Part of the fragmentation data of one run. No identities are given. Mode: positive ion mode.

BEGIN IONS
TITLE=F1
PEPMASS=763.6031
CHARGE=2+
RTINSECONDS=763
86.0962 9
124.9996 4
184.0731 100
185.0766 15
END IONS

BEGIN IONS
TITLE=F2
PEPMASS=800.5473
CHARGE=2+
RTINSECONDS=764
86.0962 8
124.9997 3
184.0731 100
END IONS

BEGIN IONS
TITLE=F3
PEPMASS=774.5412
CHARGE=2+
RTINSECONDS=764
81.0698 2
86.0963 8
95.0855 2
120.9660 9
124.9995 3
164.0081 7
184.0731 100
633.5202 5
731.4987 4
END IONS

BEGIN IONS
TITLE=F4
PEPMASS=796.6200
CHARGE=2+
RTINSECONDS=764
57.0701 5
67.0542 5
71.0855 4
81.0698 5
85.1011 4
86.0963 10
91.0542 3
95.0854 7
124.9996 4
146.9816 10
184.0732 100
613.5140 4
653.5485 12
655.5612 6
END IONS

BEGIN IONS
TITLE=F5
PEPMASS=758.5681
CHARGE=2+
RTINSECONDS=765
55.0544 11
67.0542 16
69.0699 19
81.0698 21
83.0854 21
86.0963 9
93.0696 8
95.0853 30
97.1010 23
109.1012 15
121.1011 13
135.1167 15
184.0731 90
617.5491 100
END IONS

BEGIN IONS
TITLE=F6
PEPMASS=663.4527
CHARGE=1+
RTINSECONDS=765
57.0701 7
327.0778 5
383.1400 21
439.2021 55
495.2648 100
551.3273 38
607.3893 9
END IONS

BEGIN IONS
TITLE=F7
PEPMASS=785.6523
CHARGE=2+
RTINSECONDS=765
57.0700 3
71.0854 3
86.0963 16
95.0853 2
124.9995 4
146.9815 33
184.0731 100
580.5371 7
602.5165 9
726.5140 2
END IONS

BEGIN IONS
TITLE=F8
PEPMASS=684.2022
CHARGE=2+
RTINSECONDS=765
73.0467 32
91.0572 58
149.0447 8
167.0552 28
225.0421 34
239.0943 35
285.0102 20
299.0613 20
341.0182 7
355.0706 37
359.0276 100
384.3248 11
418.9925 9
429.0884 21
END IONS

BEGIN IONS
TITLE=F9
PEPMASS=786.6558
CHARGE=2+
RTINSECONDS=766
86.0963 10
124.9996 4
146.9815 6
184.0731 100
185.0767 4
END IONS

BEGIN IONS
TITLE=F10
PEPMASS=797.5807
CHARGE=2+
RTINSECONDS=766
57.0700 5
67.0541 4
71.0854 4
81.0699 4
85.1010 3
86.0962 12
95.0853 5
124.9373 4
146.9815 5
167.9791 10
184.0731 100
185.0765 14
654.5512 13
656.5608 4
END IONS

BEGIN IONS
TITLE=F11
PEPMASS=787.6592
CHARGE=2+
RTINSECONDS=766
86.0962 8
124.9995 3
146.9817 2
184.0730 100
185.0765 10
END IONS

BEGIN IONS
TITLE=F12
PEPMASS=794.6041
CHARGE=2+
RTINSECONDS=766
57.0700 13
67.0542 9
71.0854 12
81.0697 12
83.0853 7
85.1010 8
86.0962 11
91.0540 7
95.0853 14
97.1011 7
109.1010 8
184.0731 100
606.5518 7
653.5490 33
END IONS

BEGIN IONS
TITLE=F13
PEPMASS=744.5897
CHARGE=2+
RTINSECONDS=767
86.0961 10
124.9997 3
184.0731 100
603.5320 5
END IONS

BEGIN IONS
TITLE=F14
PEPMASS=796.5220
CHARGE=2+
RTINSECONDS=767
57.0700 5
67.0542 4
71.0852 4
81.0697 7
86.0963 10
95.0854 6
124.9374 8
146.9809 5
167.9795 15
184.0730 100
185.9901 5
653.5469 10
655.5632 4
796.5229 14
END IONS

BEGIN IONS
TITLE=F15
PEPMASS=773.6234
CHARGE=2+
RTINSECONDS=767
86.0962 8
124.9997 3
167.9796 2
184.0732 100
185.0768 15
630.5544 5
END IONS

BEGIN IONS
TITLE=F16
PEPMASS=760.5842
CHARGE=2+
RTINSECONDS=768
86.0962 8
124.9996 3
184.0731 100
END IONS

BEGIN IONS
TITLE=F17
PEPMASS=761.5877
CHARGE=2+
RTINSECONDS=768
60.0808 2
86.0962 9
124.9998 4
184.0731 100
185.0767 10
END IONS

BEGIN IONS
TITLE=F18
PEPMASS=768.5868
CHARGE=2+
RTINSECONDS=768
57.0700 65
69.0698 23
71.0854 56
83.0855 26
85.1010 35
86.0962 68
120.9658 21
146.9816 100
184.0735 39
341.3047 24
563.5398 37
585.5206 25
627.5358 23
709.5111 70
END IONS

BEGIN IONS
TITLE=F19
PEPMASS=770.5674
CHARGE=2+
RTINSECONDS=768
57.0700 3
67.0542 2
71.0855 3
81.0697 3
86.0962 8
93.0697 2
95.0854 3
109.1009 2
124.9997 4
184.0731 100
341.3047 5
629.5488 8
END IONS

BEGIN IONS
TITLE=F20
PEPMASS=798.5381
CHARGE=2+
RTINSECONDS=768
67.0542 11
81.0698 12
95.0855 13
120.9660 50
124.9372 15
164.0080 42
167.9793 28
169.9858 11
184.0731 100
185.0767 17
307.2988 14
487.2198 16
657.5169 38
755.4945 29
END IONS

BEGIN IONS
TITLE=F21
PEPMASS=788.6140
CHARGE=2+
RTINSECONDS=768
86.0962 8
124.9995 3
184.0731 100
185.0769 5
END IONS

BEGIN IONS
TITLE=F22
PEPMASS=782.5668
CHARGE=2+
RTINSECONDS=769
57.0701 18
67.0541 8
71.0853 16
81.0699 18
85.1011 11
86.0963 34
95.0855 16
109.1012 8
146.9816 69
184.0731 100
355.3201 21
577.5190 14
599.4927 21
641.5490 14
END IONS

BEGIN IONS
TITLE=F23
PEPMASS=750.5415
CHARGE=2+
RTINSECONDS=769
67.0543 23
69.0334 15
69.0699 18
81.0696 30
83.0855 19
93.0696 12
95.0854 31
97.1010 15
109.1009 20
120.9659 100
121.1006 21
164.0081 95
609.5217 19
707.5013 35
END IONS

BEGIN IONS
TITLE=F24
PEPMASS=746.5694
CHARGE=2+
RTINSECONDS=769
86.0963 7
124.9995 3
184.0731 100
605.5498 7
END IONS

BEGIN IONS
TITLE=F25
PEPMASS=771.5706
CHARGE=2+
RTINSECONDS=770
57.0700 9
67.0542 5
71.0854 9
81.0697 6
85.1012 5
86.0962 8
93.0695 6
95.0853 8
124.9996 5
184.0731 100
185.0766 15
341.3034 12
342.3078 11
630.5519 20
END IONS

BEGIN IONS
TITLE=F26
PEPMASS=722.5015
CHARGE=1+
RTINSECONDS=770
57.0700 3
59.0605 9
60.0557 100
71.0854 3
83.0854 3
184.0731 4
579.5333 5
581.5394 2
END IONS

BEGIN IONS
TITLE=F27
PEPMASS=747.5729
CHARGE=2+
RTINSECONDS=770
57.0700 4
67.0542 2
69.0698 3
71.0854 3
81.0697 4
86.0963 7
95.0854 5
97.1008 3
109.1012 3
124.9997 3
184.0730 100
185.0767 14
605.5507 3
606.5520 17
END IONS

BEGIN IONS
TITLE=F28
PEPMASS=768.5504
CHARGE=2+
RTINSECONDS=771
57.0700 28
71.0854 21
83.0853 16
85.1011 20
86.0962 24
95.0852 16
120.9659 92
146.9814 33
164.0079 100
184.0731 17
563.5376 13
605.5497 41
627.5309 56
709.5097 17
END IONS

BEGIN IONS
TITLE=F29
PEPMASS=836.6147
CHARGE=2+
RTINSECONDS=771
60.0809 2
74.0962 2
86.0963 10
124.9997 4
146.9815 2
184.0731 100
END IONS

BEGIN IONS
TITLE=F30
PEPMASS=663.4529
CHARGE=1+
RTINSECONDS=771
57.0700 7
327.0763 4
383.1398 22
439.2022 54
495.2646 100
551.3272 35
607.3903 9
END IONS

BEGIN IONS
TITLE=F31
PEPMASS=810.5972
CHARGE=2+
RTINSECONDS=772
57.0699 4
69.0698 4
71.0856 6
81.0697 4
83.0853 5
86.0962 30
95.0852 7
97.1009 4
109.1011 4
146.9814 100
184.0730 33
605.5490 20
627.5287 33
751.5190 9
END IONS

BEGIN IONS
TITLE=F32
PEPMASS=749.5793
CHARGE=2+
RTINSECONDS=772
57.0700 23
67.0542 12
69.0698 18
71.0855 20
81.0697 21
83.0854 20
85.1010 16
95.0854 26
97.1010 14
109.1010 14
121.1012 8
184.0731 23
606.5522 100
608.5587 17
END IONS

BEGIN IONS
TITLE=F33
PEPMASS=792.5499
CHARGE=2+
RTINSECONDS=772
57.0700 12
67.0541 10
81.0698 16
86.0962 15
93.0697 11
95.0855 19
120.9660 100
146.9813 32
164.0079 100
184.0729 61
185.0761 15
341.3025 20
629.5490 23
651.5303 92
END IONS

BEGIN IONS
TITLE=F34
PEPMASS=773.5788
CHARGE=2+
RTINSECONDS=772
57.0699 2
71.0856 2
86.0963 6
95.0856 2
124.9997 3
184.0730 100
185.0766 13
341.3029 4
342.3071 4
630.5538 6
END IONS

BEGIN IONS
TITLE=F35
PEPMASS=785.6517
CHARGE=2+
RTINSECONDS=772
86.0962 11
124.9997 4
146.9814 11
184.0730 100
580.5330 2
602.5195 3
END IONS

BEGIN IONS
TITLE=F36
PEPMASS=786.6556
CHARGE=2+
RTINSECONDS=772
86.0962 9
124.9994 3
146.9815 3
184.0729 100
185.0765 7
END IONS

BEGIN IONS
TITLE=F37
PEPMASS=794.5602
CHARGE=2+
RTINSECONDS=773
57.0700 4
69.0698 6
71.0856 4
83.0854 6
86.0963 12
95.0854 5
120.9660 9
146.9816 8
166.0147 7
184.0730 100
606.5515 5
651.5280 7
653.5438 4
735.5270 4
END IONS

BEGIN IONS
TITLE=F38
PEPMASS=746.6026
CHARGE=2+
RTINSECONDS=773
57.0700 18
67.0541 11
69.0699 15
71.0854 17
81.0697 19
83.0853 17
85.1010 13
95.0854 25
97.1009 16
109.1009 16
121.1009 8
184.0731 29
265.2514 9
605.5486 100
END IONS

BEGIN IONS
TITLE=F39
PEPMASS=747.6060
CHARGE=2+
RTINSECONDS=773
57.0700 19
67.0542 10
69.0698 13
71.0854 16
81.0697 19
83.0854 13
85.1012 9
95.0854 22
97.1011 14
109.1010 13
135.1163 6
184.0729 23
605.5487 14
606.5522 100
END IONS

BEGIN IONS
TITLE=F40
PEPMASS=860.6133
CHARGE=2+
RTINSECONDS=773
67.0542 7
79.0540 5
83.0854 7
86.0961 43
93.0698 7
121.1006 6
146.9815 100
184.0726 10
234.2362 5
290.3819 6
316.1595 6
655.5614 16
677.5469 74
801.5421 12
END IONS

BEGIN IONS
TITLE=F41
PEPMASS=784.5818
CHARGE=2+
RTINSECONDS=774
57.0700 10
71.0855 10
81.0697 7
83.0853 7
85.1010 8
86.0962 33
95.0854 10
104.9921 24
146.9815 100
179.9823 7
184.0731 66
579.5335 24
601.5138 37
725.5112 11
END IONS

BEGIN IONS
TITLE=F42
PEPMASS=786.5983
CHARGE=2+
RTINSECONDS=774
86.0962 8
124.9995 4
184.0731 100
185.0769 7
END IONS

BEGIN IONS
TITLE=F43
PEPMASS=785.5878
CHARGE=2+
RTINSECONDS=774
86.0962 9
124.9997 4
146.9815 4
184.0729 100
END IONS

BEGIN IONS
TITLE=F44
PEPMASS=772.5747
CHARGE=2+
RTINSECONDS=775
57.0701 3
67.0541 3
71.0854 3
81.0698 3
85.1009 2
86.0962 6
93.0697 3
95.0853 4
109.1009 2
124.9996 3
184.0731 100
341.3047 9
629.5480 7
631.5538 2
END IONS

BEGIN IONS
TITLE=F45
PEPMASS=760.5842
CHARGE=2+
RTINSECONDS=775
86.0962 8
124.9997 3
184.0730 100
END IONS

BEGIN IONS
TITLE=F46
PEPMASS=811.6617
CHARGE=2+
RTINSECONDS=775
57.0700 4
69.0699 4
71.0855 4
81.0698 4
86.0962 37
95.0854 8
97.1009 4
146.9816 100
147.9847 6
184.0731 93
606.5518 17
627.5292 4
628.5339 39
752.5268 10
END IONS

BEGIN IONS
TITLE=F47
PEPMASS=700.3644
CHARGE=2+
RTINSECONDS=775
57.0700 100
71.0856 57
81.0699 35
85.1012 55
95.0856 84
97.1010 49
108.8288 31
109.1010 69
171.0135 35
174.5076 36
341.9994 43
448.9984 32
472.0877 32
505.1927 44
END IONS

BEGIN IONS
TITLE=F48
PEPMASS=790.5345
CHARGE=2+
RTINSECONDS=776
86.0963 9
124.9996 4
184.0731 100
185.0768 23
186.0776 9
END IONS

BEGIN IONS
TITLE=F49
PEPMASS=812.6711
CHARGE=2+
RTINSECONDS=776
86.0962 14
124.9996 2
146.9816 14
184.0731 100
185.0774 4
629.5391 4
END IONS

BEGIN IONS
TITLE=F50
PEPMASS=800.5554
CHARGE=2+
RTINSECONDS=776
120.9658 9
124.9993 4
146.9815 5
164.0079 12
184.0730 100
489.2360 4
627.5284 7
657.5735 7
659.5349 17
751.5245 4
757.5110 30
790.5316 28
800.5465 17
810.5964 5
END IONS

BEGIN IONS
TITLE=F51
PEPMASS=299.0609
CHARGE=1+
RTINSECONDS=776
73.0470 10
91.0575 11
225.0424 9
227.0397 9
267.0175 8
268.9960 16
283.0478 63
285.0273 100
299.0603 22
END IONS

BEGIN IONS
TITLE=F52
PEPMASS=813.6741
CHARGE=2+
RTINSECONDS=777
86.0962 9
124.9995 3
146.9814 6
184.0730 100
185.0767 10
END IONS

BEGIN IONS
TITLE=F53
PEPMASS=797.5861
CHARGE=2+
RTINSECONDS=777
57.0699 2
67.0541 2
71.0853 2
81.0697 3
86.0962 10
95.0855 3
124.9995 3
184.0730 100
185.0764 12
656.5677 11
END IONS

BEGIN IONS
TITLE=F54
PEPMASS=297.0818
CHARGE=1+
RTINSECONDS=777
73.0466 11
91.0572 16
225.0420 12
229.0008 3
265.0185 7
266.9982 18
281.0501 55
283.0296 100
END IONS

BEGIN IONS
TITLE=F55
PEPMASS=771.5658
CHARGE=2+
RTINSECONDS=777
57.0700 29
71.0854 26
81.0696 23
83.0854 16
93.0697 19
95.0853 27
120.9658 100
166.0146 83
184.0730 92
341.3046 46
342.3083 29
606.5501 32
628.5354 45
630.5496 51
END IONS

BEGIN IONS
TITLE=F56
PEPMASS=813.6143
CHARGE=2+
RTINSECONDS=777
86.0962 11
124.9997 4
146.9815 6
184.0730 100
185.0767 11
186.0777 2
END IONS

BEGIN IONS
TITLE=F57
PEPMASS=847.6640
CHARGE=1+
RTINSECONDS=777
86.0963 5
124.9998 2
184.0731 100
END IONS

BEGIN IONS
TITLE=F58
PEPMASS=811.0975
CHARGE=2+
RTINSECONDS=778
57.0700 6
69.0697 5
71.0853 8
81.0696 6
86.0962 36
95.0854 8
97.1008 4
146.9815 100
184.0731 55
605.5494 11
606.5515 8
627.5314 22
628.5342 10
751.5230 5
END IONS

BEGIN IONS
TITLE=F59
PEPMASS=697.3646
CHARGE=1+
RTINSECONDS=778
57.0700 91
71.0855 71
81.0698 86
83.0854 41
85.1010 67
95.0854 100
97.1012 60
109.1007 73
365.0271 46
505.5129 41
END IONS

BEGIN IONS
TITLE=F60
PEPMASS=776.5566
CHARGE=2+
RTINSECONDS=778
57.0335 2
57.0700 6
71.0853 6
81.0696 3
85.1009 4
86.0962 8
95.0853 2
120.9658 11
124.9994 3
164.0077 10
184.0730 100
385.2728 3
635.5374 5
733.5104 6
END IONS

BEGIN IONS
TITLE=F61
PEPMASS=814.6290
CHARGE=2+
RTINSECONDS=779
86.0962 9
124.9995 4
184.0730 100
185.0767 7
END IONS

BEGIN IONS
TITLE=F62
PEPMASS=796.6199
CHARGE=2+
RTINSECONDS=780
57.0700 6
67.0541 6
71.0854 5
79.0542 4
81.0698 7
85.1010 4
86.0963 8
91.0541 5
93.0694 4
95.0853 7
109.1010 4
119.0853 4
184.0730 100
655.5637 30
END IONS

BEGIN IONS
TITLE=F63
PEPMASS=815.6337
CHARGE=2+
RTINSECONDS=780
86.0963 7
124.9996 4
184.0730 100
185.0766 13
211.0077 3
END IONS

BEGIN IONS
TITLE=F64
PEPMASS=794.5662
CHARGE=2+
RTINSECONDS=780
57.0700 23
69.0697 26
71.0855 23
81.0698 18
83.0854 20
86.0961 21
95.0852 28
120.9658 88
146.9813 27
164.0079 100
184.0731 100
606.5530 41
631.5615 34
653.5444 53
END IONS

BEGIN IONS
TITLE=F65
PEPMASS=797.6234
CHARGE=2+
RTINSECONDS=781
57.0700 8
67.0542 6
71.0855 5
79.0539 4
81.0699 9
85.1009 5
86.0962 10
93.0696 4
95.0853 9
124.9997 5
184.0731 100
185.0766 14
655.5592 4
656.5683 29
END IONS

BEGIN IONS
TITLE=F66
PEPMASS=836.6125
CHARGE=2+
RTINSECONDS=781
67.0542 4
69.0698 6
71.0730 4
81.0698 5
83.0851 7
86.0962 40
95.0852 7
97.1008 5
109.1011 5
146.9815 100
184.0730 28
631.5640 15
653.5372 35
777.5369 9
END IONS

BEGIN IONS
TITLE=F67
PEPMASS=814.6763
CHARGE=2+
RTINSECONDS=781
86.0963 9
124.9995 3
184.0732 100
END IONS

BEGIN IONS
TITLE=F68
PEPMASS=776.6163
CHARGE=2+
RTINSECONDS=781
57.0699 3
81.0696 2
86.0963 7
120.9659 6
124.9995 3
164.0078 4
184.0730 100
END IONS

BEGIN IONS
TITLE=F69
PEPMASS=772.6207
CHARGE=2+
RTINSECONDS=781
55.0544 11
57.0701 9
67.0542 13
69.0698 24
81.0697 24
83.0854 25
95.0853 33
97.1010 20
109.1009 18
111.1165 9
121.1010 14
135.1166 10
184.0732 81
631.5643 100
END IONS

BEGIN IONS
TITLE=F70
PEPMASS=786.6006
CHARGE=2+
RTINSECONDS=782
60.0807 2
86.0963 9
124.9996 3
184.0731 100
185.0771 3
END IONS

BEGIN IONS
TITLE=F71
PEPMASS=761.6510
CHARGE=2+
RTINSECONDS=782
86.0963 7
124.9995 3
184.0730 100
185.0766 8
END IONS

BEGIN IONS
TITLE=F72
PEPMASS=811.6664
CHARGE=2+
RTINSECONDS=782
69.0697 2
81.0695 2
86.0963 17
95.0852 2
124.9997 5
146.9815 37
184.0731 100
606.5542 5
627.5292 2
628.5319 11
752.5206 3
END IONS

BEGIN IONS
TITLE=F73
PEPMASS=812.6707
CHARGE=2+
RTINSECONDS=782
86.0963 11
124.9995 4
146.9815 15
184.0731 100
185.0768 9
629.5372 5
753.5266 2
END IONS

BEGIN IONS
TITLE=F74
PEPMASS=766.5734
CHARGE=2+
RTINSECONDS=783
67.0542 89
69.0699 47
79.0542 40
81.0698 51
91.0541 45
93.0699 53
95.0854 88
107.0853 49
119.0852 44
184.0728 72
308.3310 44
361.2732 93
389.3028 100
406.3054 43
END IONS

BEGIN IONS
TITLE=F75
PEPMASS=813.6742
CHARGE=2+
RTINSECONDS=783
86.0962 9
124.9996 4
146.9815 4
184.0731 100
185.0767 7
END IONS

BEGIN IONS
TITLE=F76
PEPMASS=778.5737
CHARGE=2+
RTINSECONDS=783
67.0543 42
69.0700 17
79.0540 30
81.0696 24
83.0855 17
91.0541 27
93.0699 38
95.0852 27
119.0853 17
184.0732 100
185.0768 19
294.3142 18
387.2888 80
392.2924 17
END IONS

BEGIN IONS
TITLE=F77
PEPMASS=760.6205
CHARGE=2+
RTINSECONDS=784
86.0963 8
124.9996 3
184.0731 100
END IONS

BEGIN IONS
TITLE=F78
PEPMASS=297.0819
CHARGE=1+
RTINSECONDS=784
73.0468 11
91.0572 14
225.0426 13
227.0217 2
265.0187 6
266.9980 16
281.0501 54
283.0299 100
END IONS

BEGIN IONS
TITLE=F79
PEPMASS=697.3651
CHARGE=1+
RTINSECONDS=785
57.0700 33
71.0856 65
81.0697 51
83.0856 50
85.1011 38
92.8780 30
95.0855 100
97.1010 51
109.1010 67
209.0476 37
340.0042 65
360.1145 31
510.8465 31
625.4845 40
END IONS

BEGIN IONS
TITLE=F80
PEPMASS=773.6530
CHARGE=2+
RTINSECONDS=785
55.0545 4
57.0701 5
67.0542 7
69.0699 10
81.0698 10
83.0854 9
86.0963 9
95.0854 13
97.1012 7
109.1009 7
121.1009 5
124.9995 4
184.0732 100
632.5679 45
END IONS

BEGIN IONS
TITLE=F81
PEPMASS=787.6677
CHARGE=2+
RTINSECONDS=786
86.0963 8
125.0001 3
184.0732 100
185.0768 4
END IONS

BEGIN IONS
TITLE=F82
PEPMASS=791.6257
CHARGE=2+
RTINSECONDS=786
57.0699 4
67.0542 4
71.0854 4
81.0699 4
86.0961 9
87.0997 4
95.0853 6
97.1010 3
184.0732 100
185.0768 27
186.0778 21
603.5327 6
605.5502 5
606.5535 10
END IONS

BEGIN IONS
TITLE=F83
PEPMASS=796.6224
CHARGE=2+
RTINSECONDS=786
57.0700 6
71.0854 5
81.0698 7
86.0962 10
95.0853 6
109.1010 4
119.0854 4
120.9659 8
146.9815 4
166.0150 5
184.0732 100
369.3349 12
613.5698 4
655.5626 17
END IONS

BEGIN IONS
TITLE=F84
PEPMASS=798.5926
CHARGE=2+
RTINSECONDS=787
57.0700 9
71.0855 9
81.0697 10
86.0962 12
95.0854 10
124.9374 10
146.9818 10
167.9795 24
184.0733 100
185.0767 6
185.9902 9
369.3359 18
655.5642 18
657.5743 6
END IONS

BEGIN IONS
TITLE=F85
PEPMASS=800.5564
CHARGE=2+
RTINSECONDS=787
67.0541 3
79.0542 2
83.0852 2
86.0964 7
120.9658 13
124.9994 3
164.0083 10
184.0731 100
185.0766 8
264.2680 4
307.2995 2
489.2378 3
659.5373 7
757.5097 6
END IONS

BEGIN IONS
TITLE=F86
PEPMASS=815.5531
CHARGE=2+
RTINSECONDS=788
86.0962 7
124.9995 3
184.0731 100
185.0766 11
END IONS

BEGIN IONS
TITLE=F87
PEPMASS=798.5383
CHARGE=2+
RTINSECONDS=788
57.0700 11
67.0542 9
71.0854 12
81.0698 12
86.0964 12
95.0853 18
119.0852 10
124.9375 12
167.9794 30
184.0732 100
185.9905 12
369.3363 26
655.5657 23
798.5317 28
END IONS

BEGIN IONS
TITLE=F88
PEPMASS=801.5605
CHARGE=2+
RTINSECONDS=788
86.0963 8
120.9660 5
124.9994 3
164.0075 3
184.0731 100
185.0761 6
264.2686 3
660.5377 4
758.5092 2
END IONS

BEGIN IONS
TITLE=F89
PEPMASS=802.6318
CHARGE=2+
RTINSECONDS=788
86.0963 8
120.9661 3
124.9996 4
184.0731 100
185.0772 7
266.2747 8
END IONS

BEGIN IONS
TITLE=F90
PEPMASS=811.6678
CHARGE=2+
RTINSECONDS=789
86.0963 15
124.9995 3
146.9815 22
184.0731 100
606.5497 4
628.5310 8
END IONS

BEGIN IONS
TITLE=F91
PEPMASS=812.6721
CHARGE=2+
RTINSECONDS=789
86.0963 10
124.9995 3
146.9816 8
184.0731 100
185.0764 8
207.9979 6
629.5341 4
END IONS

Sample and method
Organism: Homo sapiens
Mass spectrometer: Thermo Q Exactive Orbitrap
Treatment: 13C3 serine tracer
Genotype: wild type
Strain: A549
Method: reversed phase C18, positive mode
Material: lung cancer cells
Time: 24 hours
Study: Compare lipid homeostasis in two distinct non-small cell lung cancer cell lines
